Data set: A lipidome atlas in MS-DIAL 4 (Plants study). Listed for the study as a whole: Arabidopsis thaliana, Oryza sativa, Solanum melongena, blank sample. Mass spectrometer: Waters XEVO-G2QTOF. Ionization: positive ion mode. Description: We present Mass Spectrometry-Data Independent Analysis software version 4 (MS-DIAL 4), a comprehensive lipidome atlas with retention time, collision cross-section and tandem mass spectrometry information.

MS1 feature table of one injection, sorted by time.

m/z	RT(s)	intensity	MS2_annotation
844.6855	321	1.4e5	C48H93NO10 [M+H]+
552.4305	321	3.4e4
870.7015	321	2.7e4
580.5434	321	2.2e4
662.5704	323	2.2e4	DG 38:4, C41H72O5 [M+NH4]+
953.5626	325	1.2e4
586.5407	325	3.4e3
612.5544	327	2.2e4	DG 34:1, C37H70O5 [M+NH4]+
782.6462	327	3.3e3
682.6326	327	3.0e3
784.6574	331	8.1e4
749.6211	331	3.4e4
535.4285	331	1.4e4
545.5071	331	1.1e4
867.5405	331	4.6e3
1024.7454	333	5.7e4
800.6154	333	4.2e4	PE 40:2, C45H86NO8P [M+H]+
826.6312	333	2.3e4
841.6756	333	8.4e3
842.6666	333	6.1e3
859.6978	333	5.9e3
561.4886	333	4.0e3
802.6328	333	3.6e3
893.5404	335	2.9e5
491.4444	335	3.3e4
638.5712	335	2.8e4	DG 36:2, C39H72O5 [M+NH4]+
892.5341	338	1.7e4
664.5846	339	5.4e4	DG 38:3, C41H74O5 [M+NH4]+
828.6846	339	6.1e3
563.5011	341	2.9e4
590.5466	341	4.5e3
854.6821	343	1.2e5	C53H92NO7+
682.6314	343	6.8e4
816.6590	343	5.8e3
826.6278	346	2.4e4	PE 42:3, C47H88NO8P [M+H]+
868.6721	346	6.9e3
567.5314	347	3.8e3
872.7154	349	8.6e4	C50H97NO10 [M+H]+
1026.7566	349	1.8e4
898.7315	349	8.9e3
